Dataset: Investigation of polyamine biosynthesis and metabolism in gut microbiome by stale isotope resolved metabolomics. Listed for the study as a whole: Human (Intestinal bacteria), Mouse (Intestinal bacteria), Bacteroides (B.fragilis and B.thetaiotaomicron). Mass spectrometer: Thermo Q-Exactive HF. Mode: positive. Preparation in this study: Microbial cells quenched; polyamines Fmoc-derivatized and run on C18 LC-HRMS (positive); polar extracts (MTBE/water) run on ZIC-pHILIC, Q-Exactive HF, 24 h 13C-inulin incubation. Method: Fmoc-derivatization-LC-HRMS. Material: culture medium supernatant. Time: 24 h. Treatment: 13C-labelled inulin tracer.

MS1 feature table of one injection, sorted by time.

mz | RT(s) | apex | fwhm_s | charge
104.050 | 492 | 2.4e6 | 2 | -
130.119 | 492 | 5.0e5 | 2 | -
89.060 | 492 | 2.7e6 | 5 | -
79.055 | 492 | 1.7e6 | 7 | -
114.092 | 493 | 2.8e6 | 3 | -
91.039 | 493 | 1.7e6 | 10 | -
101.096 | 493 | 1.5e6 | 19 | -
88.113 | 493 | 1.2e6 | 2 | -
80.050 | 494 | 1.4e6 | 1 | -
130.199 | 494 | 5.2e5 | 4 | -
130.165 | 495 | 1.3e6 | 4 | -
172.169 | 495 | 9.2e5 | 3 | -
136.021 | 495 | 1.8e6 | 4 | -
102.128 | 495 | 1.5e6 | 5 | -
81.070 | 495 | 2.2e6 | 3 | -
149.045 | 495 | 6.1e5 | 5 | -
130.119 | 496 | 5.6e5 | 3 | -
80.050 | 496 | 1.4e6 | 5 | -
100.076 | 496 | 5.2e5 | 33 | -
116.053 | 496 | 1.8e6 | 8 | -
213.046 | 497 | 1.3e6 | 6 | -
172.169 | 497 | 1.1e6 | 4 | 1
277.179 | 497 | 6.8e5 | 5 | 1
88.113 | 497 | 1.4e6 | 4 | 1
89.060 | 497 | 2.5e6 | 2 | -
114.092 | 498 | 2.9e6 | 6 | -
291.268 | 498 | 2.5e6 | 6 | 1
98.512 | 498 | 5.6e5 | 27 | -
89.060 | 499 | 2.7e6 | 2 | -
114.092 | 501 | 2.9e6 | 5 | -
136.021 | 501 | 1.7e6 | 5 | -
85.065 | 501 | 9.3e5 | 10 | -
87.081 | 501 | 7.4e5 | 1 | -
179.106 | 501 | 6.4e5 | 7 | 1
161.096 | 501 | 6.3e5 | 13 | 1
130.118 | 501 | 5.2e5 | 3 | -
136.021 | 501 | 1.5e6 | 1 | -
88.113 | 501 | 1.3e6 | 7 | -
85.065 | 502 | 9.3e5 | 6 | 1
104.050 | 502 | 2.1e6 | 4 | -
79.055 | 502 | 1.7e6 | 9 | 1
116.053 | 502 | 1.6e6 | 3 | -
177.054 | 502 | 1.6e6 | 8 | 1
223.096 | 502 | 4.9e5 | 8 | 1
81.070 | 502 | 2.1e6 | 6 | -
121.101 | 502 | 6.8e5 | 15 | 1
149.045 | 502 | 6.2e5 | 12 | -
135.117 | 504 | 1.1e6 | 31 | -
235.118 | 504 | 6.2e5 | 6 | -
277.216 | 504 | 5.8e5 | 9 | 1
104.050 | 504 | 2.5e6 | 4 | -
116.053 | 505 | 1.7e6 | 2 | -
351.170 | 505 | 6.3e5 | 5 | 1
217.107 | 505 | 5.6e5 | 8 | -
295.226 | 505 | 5.3e5 | 11 | -
136.021 | 506 | 1.7e6 | 7 | -
80.050 | 506 | 1.4e6 | 3 | -
357.278 | 506 | 6.7e5 | 8 | -
130.198 | 506 | 5.9e5 | 3 | -
116.053 | 506 | 1.7e6 | 2 | -
102.092 | 506 | 7.3e5 | 2 | -
81.070 | 506 | 2.2e6 | 5 | -
205.086 | 506 | 1.8e6 | 526 | -
139.112 | 506 | 1.6e6 | 27 | -
102.128 | 507 | 1.6e6 | 12 | -
89.060 | 507 | 2.7e6 | 9 | -
114.092 | 507 | 2.8e6 | 3 | -
195.080 | 507 | 7.3e5 | 7 | 1
116.053 | 508 | 1.9e6 | 17 | 1
187.135 | 508 | 1.4e6 | 6 | -
185.128 | 508 | 7.5e5 | 6 | -
149.096 | 508 | 7.0e5 | 6 | -
415.211 | 508 | 5.8e5 | 5 | 1
130.155 | 508 | 1.4e6 | 5 | -
130.120 | 508 | 5.6e5 | 5 | -
113.964 | 508 | 5.0e5 | 31 | -
114.092 | 509 | 2.8e6 | 1 | -
102.128 | 509 | 1.5e6 | 2 | -
114.092 | 510 | 2.7e6 | 13 | -
241.086 | 510 | 5.4e5 | 5 | 1
136.021 | 511 | 1.9e6 | 16 | -
118.065 | 511 | 1.2e6 | 8 | -
405.205 | 511 | 7.6e5 | 2 | 1
104.050 | 513 | 3.1e6 | 2 | -
187.111 | 513 | 2.2e6 | 7 | -
327.008 | 513 | 5.0e5 | 4 | -
137.132 | 513 | 8.8e5 | 79 | -
105.034 | 513 | 1.1e6 | 5 | -
115.033 | 513 | 1.1e6 | 5 | -
369.937 | 514 | 1.0e6 | 2 | -
402.173 | 514 | 8.9e5 | 3 | -
179.070 | 514 | 5.9e5 | 6 | -
91.987 | 514 | 9.4e5 | 2 | -
192.059 | 514 | 8.8e5 | 2 | -
124.087 | 514 | 6.0e5 | 2 | -
193.047 | 514 | 5.7e5 | 5 | -
179.102 | 514 | 5.5e5 | 3 | -
88.113 | 515 | 1.6e6 | 4 | -
756.274 | 515 | 9.2e5 | 3 | -
447.346 | 515 | 6.5e5 | 7 | -
401.170 | 516 | 2.6e6 | 13 | -
160.024 | 516 | 2.4e6 | 7 | -
92.531 | 516 | 1.3e6 | 8 | -
212.107 | 516 | 1.2e6 | 7 | -
177.070 | 516 | 9.5e5 | 5 | -
566.175 | 516 | 7.6e5 | 1 | -
194.096 | 516 | 1.7e6 | 8 | 1
294.112 | 516 | 2.4e6 | 8 | -
573.662 | 516 | 1.2e6 | 6 | 2
154.130 | 516 | 6.1e5 | 3 | -
97.102 | 517 | 6.7e5 | 2 | -
565.673 | 517 | 6.5e5 | 4 | -
79.055 | 517 | 1.6e6 | 10 | -
150.064 | 517 | 7.2e5 | 2 | -
373.303 | 517 | 5.7e5 | 3 | -
117.043 | 517 | 2.6e6 | 7 | -
194.054 | 517 | 2.0e6 | 8 | -
295.287 | 517 | 9.3e5 | 3 | -
328.144 | 517 | 8.8e5 | 5 | -
115.048 | 517 | 5.4e5 | 3 | -
338.102 | 517 | 5.3e5 | 5 | -
179.077 | 518 | 2.9e6 | 5 | -
373.136 | 518 | 2.7e6 | 8 | -
89.060 | 518 | 2.7e6 | 16 | -
165.070 | 518 | 1.3e6 | 9 | -
117.038 | 518 | 1.2e6 | 7 | -
95.086 | 518 | 7.8e5 | 3 | -
295.115 | 518 | 6.1e5 | 4 | -
417.192 | 518 | 6.8e5 | 7 | -
115.112 | 518 | 1.1e6 | 49 | -
123.117 | 519 | 6.9e5 | 2 | -
100.040 | 519 | 4.9e5 | 7 | -
370.323 | 519 | 8.9e5 | 8 | -
179.151 | 519 | 7.5e5 | 5 | -
115.073 | 519 | 9.2e5 | 5 | -
298.081 | 519 | 4.9e5 | 3 | -
574.164 | 520 | 6.7e5 | 2 | -
130.199 | 520 | 6.1e5 | 3 | -
761.230 | 520 | 1.7e6 | 5 | 1
179.021 | 520 | 6.1e5 | 2 | -
271.263 | 521 | 5.4e5 | 55 | -
130.154 | 521 | 1.8e6 | 9 | -
196.084 | 521 | 8.2e5 | 6 | -
376.259 | 521 | 1.1e6 | 5 | 1
393.285 | 521 | 9.8e5 | 5 | 1
294.148 | 521 | 6.0e5 | 6 | -
130.154 | 522 | 1.6e6 | 5 | -
130.163 | 522 | 1.4e6 | 14 | -
239.070 | 522 | 9.6e5 | 6 | -
101.096 | 523 | 1.7e6 | 14 | -
114.092 | 523 | 2.7e6 | 3 | -
81.070 | 523 | 2.2e6 | 18 | -
149.045 | 523 | 6.1e5 | 29 | -
300.060 | 523 | 5.7e5 | 57 | -
130.119 | 524 | 6.4e5 | 5 | -
95.086 | 524 | 6.1e5 | 38 | -
88.113 | 525 | 1.6e6 | 6 | -
131.157 | 525 | 8.2e5 | 2 | -
114.091 | 526 | 2.8e6 | 1 | 1
102.128 | 526 | 1.8e6 | 20 | -
81.070 | 526 | 2.1e6 | 14 | -
195.138 | 526 | 1.2e6 | 7 | -
88.076 | 527 | 5.3e5 | 7 | -
89.060 | 528 | 2.5e6 | 3 | -
104.050 | 528 | 1.8e6 | 4 | -
130.199 | 528 | 6.1e5 | 5 | -
116.053 | 528 | 1.8e6 | 5 | 1
136.021 | 528 | 1.6e6 | 2 | -
139.112 | 528 | 1.4e6 | 2 | -
114.092 | 529 | 2.8e6 | 10 | -
445.212 | 529 | 1.2e6 | 6 | 1
136.021 | 529 | 1.7e6 | 3 | -
118.065 | 529 | 1.2e6 | 15 | -
81.071 | 530 | 1.6e6 | 2 | -
102.128 | 530 | 1.6e6 | 3 | -
130.199 | 530 | 6.1e5 | 5 | -
130.154 | 530 | 1.8e6 | 4 | -
116.053 | 530 | 1.7e6 | 2 | -
109.101 | 530 | 6.8e5 | 60 | -
101.096 | 530 | 1.4e6 | 6 | -
130.120 | 531 | 5.3e5 | 3 | 1
91.039 | 532 | 1.5e6 | 3 | -
89.060 | 532 | 2.6e6 | 5 | -
116.053 | 533 | 1.7e6 | 13 | -
131.157 | 533 | 7.5e5 | 2 | -
104.050 | 534 | 2.4e6 | 6 | 1
121.101 | 534 | 7.3e5 | 57 | -
130.154 | 534 | 1.7e6 | 7 | -
281.138 | 534 | 1.9e6 | 7 | 1
135.080 | 535 | 1.3e6 | 8 | 1
85.065 | 535 | 9.8e5 | 58 | -
397.200 | 535 | 5.0e5 | 7 | 1
446.253 | 535 | 9.5e5 | 6 | 1
295.117 | 535 | 5.9e5 | 7 | -
130.119 | 535 | 5.9e5 | 4 | -
437.193 | 536 | 2.6e6 | 7 | 1
130.154 | 536 | 1.7e6 | 11 | -
284.331 | 536 | 1.6e6 | 8 | -
453.167 | 536 | 1.4e6 | 5 | 1
395.232 | 536 | 5.1e5 | 7 | -
